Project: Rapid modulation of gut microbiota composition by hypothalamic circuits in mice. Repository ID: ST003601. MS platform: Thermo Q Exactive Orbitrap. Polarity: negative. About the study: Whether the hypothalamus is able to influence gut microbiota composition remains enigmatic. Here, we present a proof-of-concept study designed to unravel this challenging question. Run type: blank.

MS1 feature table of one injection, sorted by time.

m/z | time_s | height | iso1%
140.9873 | 21 | 7.0e4 | -
90.9806 | 24 | 1.2e5 | -
235.8646 | 24 | 3.9e4 | -
193.9794 | 24 | 2.0e4 | -
363.8351 | 24 | 1.8e4 | -
185.0939 | 24 | 1.6e4 | -
182.9220 | 27 | 6.5e4 | -
146.9739 | 27 | 5.0e4 | -
145.0631 | 27 | 2.7e4 | -
74.9404 | 27 | 1.8e4 | -
195.0309 | 27 | 1.8e4 | -
289.0674 | 27 | 1.7e4 | -
134.9770 | 31 | 2.1e4 | -
182.9601 | 31 | 2.0e4 | -
103.0410 | 34 | 2.6e4 | -
118.9282 | 34 | 2.4e4 | -
87.0036 | 34 | 2.3e4 | -
62.9926 | 34 | 2.0e4 | -
122.0373 | 34 | 1.5e4 | -
175.0620 | 37 | 2.7e4 | -
229.0131 | 40 | 3.9e4 | -
164.0114 | 40 | 2.5e4 | -
252.9417 | 40 | 2.2e4 | -
280.8540 | 40 | 2.0e4 | -
97.0053 | 40 | 2.0e4 | -
140.0113 | 44 | 5.3e4 | -
183.0574 | 44 | 4.2e4 | -
172.9424 | 44 | 2.8e4 | -
152.0112 | 44 | 2.8e4 | -
146.0294 | 44 | 2.3e4 | -
91.0283 | 47 | 1.1e5 | -
189.8625 | 47 | 2.4e4 | -
173.0575 | 47 | 2.4e4 | -
453.2859 | 50 | 2.2e4 | -
129.9376 | 50 | 2.1e4 | -
120.9292 | 50 | 2.0e4 | -
194.9895 | 50 | 1.9e4 | -
165.0567 | 50 | 1.6e4 | -
326.1879 | 53 | 1.0e5 | -
332.9161 | 53 | 4.6e4 | -
91.0133 | 53 | 4.3e4 | -
219.0148 | 53 | 1.5e4 | -
329.9225 | 57 | 3.1e4 | -
90.9903 | 57 | 2.9e4 | -
98.9076 | 57 | 2.6e4 | -
141.0215 | 57 | 2.3e4 | -
158.9922 | 57 | 2.1e4 | -
179.0575 | 57 | 1.8e4 | -
158.8478 | 60 | 1.4e5 | -
190.9295 | 60 | 1.3e5 | -
102.0206 | 60 | 1.1e5 | -
201.8027 | 60 | 1.1e5 | -
258.8188 | 60 | 9.2e4 | -
104.9551 | 60 | 9.2e4 | -
203.9373 | 60 | 8.6e4 | -
159.0323 | 60 | 8.2e4 | -
189.0777 | 60 | 7.4e4 | -
155.8668 | 60 | 7.3e4 | -
142.0521 | 60 | 6.6e4 | -
170.9453 | 60 | 5.7e4 | -
208.9350 | 60 | 5.4e4 | -
96.9705 | 60 | 4.8e4 | -
229.9376 | 60 | 4.0e4 | -
313.2385 | 60 | 3.7e4 | -
118.0241 | 60 | 3.7e4 | -
141.0319 | 60 | 3.4e4 | -
187.1094 | 60 | 3.3e4 | -
450.2855 | 60 | 2.9e4 | -
170.0471 | 60 | 2.7e4 | -
176.8441 | 60 | 2.5e4 | -
154.9998 | 60 | 2.2e4 | -
158.0582 | 60 | 2.0e4 | -
143.0725 | 60 | 1.9e4 | -
158.0106 | 63 | 1.4e5 | -
245.8949 | 63 | 1.4e5 | -
216.8815 | 63 | 1.4e5 | -
316.9212 | 63 | 1.3e5 | -
165.0204 | 63 | 1.3e5 | -
256.8219 | 63 | 1.1e5 | -
185.8666 | 63 | 1.1e5 | -
159.8798 | 63 | 9.6e4 | -
91.0103 | 63 | 8.7e4 | -
249.9217 | 63 | 8.5e4 | -
213.8801 | 63 | 8.1e4 | -
232.9319 | 63 | 7.0e4 | -
91.0181 | 63 | 6.3e4 | -
246.9272 | 63 | 5.1e4 | -
141.8691 | 63 | 5.0e4 | -
142.0158 | 63 | 3.0e4 | -
134.0506 | 63 | 2.7e4 | -
187.0266 | 63 | 2.5e4 | -
112.0055 | 63 | 1.4e4 | -
150.9927 | 66 | 1.3e5 | -
106.0058 | 66 | 1.0e5 | -
153.0317 | 66 | 9.9e4 | -
164.9952 | 66 | 6.9e4 | -
164.9390 | 70 | 1.1e5 | -
133.9930 | 70 | 7.2e4 | -
279.9605 | 70 | 7.2e4 | -
356.9415 | 70 | 6.0e4 | -
137.0116 | 70 | 3.5e4 | -
121.0308 | 73 | 1.5e5 | -
126.9063 | 73 | 1.2e5 | -
136.9927 | 73 | 1.0e5 | -
142.9251 | 73 | 9.8e4 | -
129.0320 | 73 | 7.3e4 | -
62.9853 | 73 | 7.3e4 | -
62.0013 | 73 | 4.0e4 | -
195.9542 | 73 | 3.7e4 | -
126.9896 | 73 | 3.5e4 | -
179.0220 | 73 | 2.9e4 | -
63.9926 | 76 | 1.5e5 | -
161.9148 | 76 | 1.5e5 | -
109.0420 | 76 | 1.5e5 | -
118.0173 | 76 | 1.4e5 | -
187.9807 | 76 | 1.2e5 | -
140.0002 | 76 | 8.8e4 | -
122.9771 | 76 | 8.1e4 | -
388.9690 | 76 | 4.2e4 | -
185.0132 | 76 | 3.7e4 | -
166.0553 | 76 | 3.6e4 | -
399.2751 | 76 | 3.6e4 | -
164.0728 | 76 | 3.1e4 | -
164.9450 | 76 | 2.9e4 | -
126.9303 | 79 | 1.2e5 | -
131.0726 | 79 | 1.1e5 | -
200.9558 | 79 | 5.9e4 | -
121.0421 | 79 | 5.7e4 | -
123.9357 | 79 | 4.4e4 | -
99.9268 | 83 | 6.3e4 | -
193.0876 | 83 | 2.8e4 | -
151.0412 | 83 | 2.4e4 | -
337.2057 | 86 | 1.5e5 | -
104.9550 | 86 | 1.4e5 | -
88.9886 | 86 | 1.4e5 | -
171.8328 | 86 | 1.2e5 | -
128.9301 | 86 | 1.2e5 | -
145.9248 | 86 | 1.0e5 | -
166.8618 | 86 | 7.1e4 | -
140.0114 | 86 | 6.8e4 | -
161.0114 | 86 | 6.3e4 | -
329.1527 | 86 | 5.7e4 | -
184.8951 | 86 | 5.5e4 | -
666.1635 | 86 | 4.0e4 | -
195.0309 | 86 | 3.9e4 | -
185.0573 | 86 | 2.8e4 | -
201.0777 | 89 | 1.5e5 | -
178.0269 | 89 | 1.5e5 | -
130.9312 | 89 | 1.4e5 | -
162.0319 | 89 | 1.2e5 | -
151.0160 | 89 | 1.2e5 | -
215.0926 | 89 | 9.4e4 | -
188.0107 | 89 | 9.1e4 | -
312.9290 | 89 | 7.6e4 | -
268.0048 | 89 | 7.2e4 | -
194.9895 | 89 | 7.1e4 | -
147.0213 | 89 | 6.0e4 | -
203.0567 | 89 | 5.7e4 | -
156.0320 | 89 | 5.5e4 | -
187.0264 | 89 | 4.6e4 | -
150.0320 | 89 | 3.7e4 | -
143.0362 | 89 | 3.1e4 | -
152.0112 | 89 | 3.0e4 | -
134.0506 | 89 | 3.0e4 | -
155.8668 | 89 | 2.2e4 | -
154.0521 | 89 | 2.2e4 | -
144.0314 | 89 | 2.1e4 | -
169.0882 | 89 | 1.9e4 | -
170.0471 | 93 | 7.2e4 | -
189.0418 | 93 | 6.0e4 | -
203.0932 | 93 | 3.8e4 | -
179.0362 | 93 | 3.6e4 | -
91.0158 | 93 | 3.3e4 | -
127.0414 | 93 | 3.0e4 | -
126.9340 | 93 | 1.8e4 | -
158.0477 | 93 | 1.7e4 | -
72.9433 | 96 | 1.3e5 | -
173.0465 | 96 | 1.2e5 | -
147.0675 | 96 | 1.0e5 | -
140.9771 | 96 | 6.5e4 | -
186.8925 | 96 | 5.3e4 | -
89.9705 | 96 | 4.9e4 | -
74.9404 | 96 | 3.4e4 | -
121.9526 | 96 | 2.2e4 | -
160.0630 | 96 | 1.8e4 | -
201.8026 | 99 | 3.3e4 | -
194.1044 | 99 | 2.9e4 | -
190.0268 | 99 | 2.9e4 | -
154.9198 | 99 | 2.8e4 | -
91.0275 | 102 | 1.4e5 | -
177.9139 | 102 | 4.7e4 | -
197.9738 | 102 | 2.4e4 | -
169.0153 | 102 | 2.3e4 | -
119.0363 | 102 | 2.2e4 | -
61.9863 | 106 | 6.1e4 | -
159.0318 | 106 | 5.5e4 | -
173.0575 | 106 | 2.3e4 | -
90.9975 | 109 | 7.4e4 | -
127.9406 | 109 | 3.9e4 | -
201.9071 | 109 | 3.4e4 | -
